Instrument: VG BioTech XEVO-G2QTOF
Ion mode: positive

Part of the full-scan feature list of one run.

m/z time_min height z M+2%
122.924 0.82 1.7e3 - -
206.885 0.82 1.1e3 - -
381.081 0.96 1.2e3 - -
84.044 1.00 7.8e1 - -
179.047 1.12 7.5e1 - -
308.092 1.14 8.7e1 - -
308.098 1.15 7.7e1 - -
162.026 1.30 8.9e1 - -
144.015 1.31 4.3e1 - -
130.050 1.34 7.7e1 - -
162.022 1.38 3.8e2 - -
179.047 1.38 4.8e2 - -
142.032 1.39 8.8e1 - -
76.019 1.39 1.3e2 - -
130.046 1.39 8.3e1 - -
308.091 1.40 5.3e2 - -
233.057 1.40 1.5e2 - -
116.017 1.40 1.0e2 - -
84.042 1.41 1.4e2 - -
179.042 1.41 2.3e2 - -
162.016 1.41 1.7e2 - -
179.058 1.42 5.3e1 - -
84.045 1.54 3.4e1 - -
136.074 1.77 9.0e1 - -
163.042 1.95 6.5e1 - -
145.025 1.97 3.8e1 - -
145.029 1.99 7.9e1 - -
163.036 2.01 1.2e2 - -
135.044 2.02 3.5e1 - -
271.079 2.10 5.6e1 - -
152.071 2.11 6.6e1 - -
121.085 2.26 1.7e2 - -
166.086 2.26 3.2e2 - -
103.052 2.26 1.5e2 - -
131.045 2.26 4.8e1 - -
121.083 2.27 3.3e2 - -
120.080 2.27 1.5e3 - -
131.049 2.28 5.7e1 - -
163.042 2.48 8.9e1 - -
273.057 2.48 8.1e1 - -
107.050 2.65 1.8e2 - -
79.054 2.66 7.8e1 - -
117.033 2.67 1.2e3 1 -
135.044 2.67 1.1e3 - -
89.041 2.67 5.8e2 - -
77.039 2.67 6.2e1 - -
163.039 2.70 4.3e3 1 -
145.028 2.70 1.9e3 1 -
164.042 2.70 3.6e2 - -
117.020 2.70 6.0e1 - -
89.038 2.71 5.8e2 - -
107.048 2.73 1.6e2 - -
136.049 2.73 1.1e2 - -
164.040 2.76 1.3e2 - -
117.031 2.76 1.4e2 - -
135.051 2.77 7.7e1 - -
164.047 2.78 5.0e1 - -
611.177 2.89 5.0e1 - -
775.232 2.90 6.6e1 - -
466.109 2.91 1.9e2 - -
611.161 2.92 1.8e2 - -
774.242 2.92 1.1e2 - -
303.052 2.92 1.1e3 - -
774.224 2.92 3.6e2 - -
627.159 2.92 2.5e2 - -
627.176 2.92 1.5e2 - -
129.054 2.92 8.0e1 - -
304.047 2.93 2.3e2 - -
303.048 2.94 1.0e3 - -
628.165 2.94 1.4e2 - -
773.214 2.94 7.1e2 1 17
465.105 2.94 9.4e2 - -
773.235 2.95 1.9e2 - -
287.055 3.04 3.0e3 - -
129.054 3.04 1.4e2 - -
451.122 3.04 9.5e1 - -
759.196 3.04 8.2e1 - -
449.108 3.05 2.4e3 1 2
757.221 3.05 1.4e3 1 -
611.161 3.05 7.3e2 - -
595.168 3.05 3.6e2 - -
289.061 3.06 1.3e2 - -
613.156 3.06 7.0e1 - -
85.028 3.06 6.6e1 - -
147.064 3.08 8.5e1 - -
129.054 3.13 1.4e2 - -
85.029 3.13 5.9e1 - -
449.107 3.14 2.4e3 1 5
611.162 3.14 7.3e2 1 10
287.055 3.14 2.9e3 - -
757.218 3.14 1.7e3 1 13
595.163 3.15 2.2e2 1 -
289.065 3.16 4.1e1 - -
611.184 3.16 1.4e2 - -
757.231 3.18 4.6e2 - -
178.056 3.20 7.8e1 - -
145.028 3.21 6.3e2 - -
117.031 3.21 3.1e2 - -
89.039 3.21 1.4e2 - -
134.038 3.22 5.9e1 - -
117.031 3.30 2.4e1 - -
87.099 3.50 9.4e1 - -
236.179 3.52 2.1e2 - -
236.189 3.53 2.1e2 - -
235.181 3.53 1.4e3 - -
86.096 3.53 9.2e2 - -
236.183 3.54 2.4e2 - -
87.099 3.55 4.5e1 - -
466.113 3.88 8.7e1 - -
147.065 3.89 6.4e1 - -
465.103 3.90 7.2e2 - -
304.057 3.90 6.5e2 - -
85.030 3.90 1.6e2 - -
129.054 3.90 1.1e2 - -
303.050 3.91 5.6e3 1 2
611.165 3.91 6.2e2 1 -
287.054 4.11 1.1e3 - -
129.056 4.11 5.2e1 - -
85.030 4.11 4.3e1 - -
85.029 4.18 1.4e2 - -
449.104 4.18 5.6e2 - -
595.166 4.19 7.7e2 1 -
129.055 4.19 1.2e2 - -
85.031 4.19 1.2e2 - -
449.116 4.19 3.5e2 - -
287.056 4.20 4.3e3 1 -
450.113 4.20 7.2e1 - -
147.065 4.20 4.1e1 - -
597.179 4.21 6.4e1 - -
433.113 4.21 4.9e1 - -
450.098 4.21 5.6e1 - -
129.049 4.22 4.2e1 - -
135.114 4.52 4.8e1 - -
590.282 4.61 1.4e2 - -
590.260 4.61 1.7e2 - -
283.172 4.61 8.3e1 - -
404.187 4.61 6.7e1 - -
128.953 4.81 6.2e1 - -
175.147 4.86 6.7e1 - -
459.217 4.88 6.0e1 - -
274.107 4.95 6.4e1 - -
812.338 4.96 1.2e2 - -
812.370 4.96 7.1e1 - -
810.355 4.97 9.1e2 1 21
792.336 4.97 3.1e2 1 -
145.059 4.97 8.3e1 - -
663.294 4.98 4.3e1 - -
810.333 4.98 6.9e2 - -
283.166 5.23 2.3e2 - -
169.086 5.23 1.2e2 - -
422.201 5.24 4.8e2 - -
265.158 5.24 9.6e1 - -
171.081 5.24 4.0e1 - -
608.290 5.24 5.0e2 - -
122.027 5.24 2.3e2 - -
301.182 5.25 1.3e2 - -
610.291 5.26 3.5e1 - -
162.018 5.28 5.9e1 - -
145.060 5.29 4.0e2 - -
179.047 5.29 2.4e2 - -
794.352 5.29 3.3e3 1 11
777.345 5.29 3.4e2 - -
796.338 5.29 3.0e2 - -
274.105 5.29 1.2e2 - -
170.088 5.31 4.3e1 - -
740.350 5.36 5.5e1 - -
737.331 5.37 1.5e3 1 -
122.029 5.37 4.3e1 - -
217.082 5.38 1.2e2 - -
122.025 5.38 6.5e1 - -
719.311 5.38 2.1e2 1 -
739.354 5.39 1.8e2 - -
169.088 5.42 1.0e2 - -
157.102 5.44 5.8e1 - -
123.081 5.54 3.6e2 - -
125.096 5.55 2.1e2 - -
169.085 5.56 8.2e2 - -
125.059 5.58 6.9e1 - -
123.076 5.71 6.4e1 - -
169.084 5.76 4.6e1 - -
569.238 5.82 2.0e2 - -
531.202 5.84 3.0e2 1 -
170.095 5.84 9.3e1 - -
405.253 5.84 3.7e1 - -
169.086 5.85 2.3e3 1 -
567.228 5.85 1.7e3 - -
125.095 5.85 4.4e2 - -
263.145 5.85 1.3e2 - -
283.169 5.85 5.5e1 - -
125.092 5.86 2.2e2 1 -
124.082 5.86 4.9e1 - -
191.108 5.86 4.3e1 - -
397.215 5.86 4.0e1 - -
123.081 5.90 2.1e2 - -
381.133 5.90 1.7e2 - -
125.060 5.90 1.2e2 - -
531.220 5.90 8.1e1 - -
107.085 5.90 8.0e1 - -
151.070 5.90 5.9e1 - -
151.079 5.90 5.6e1 - -
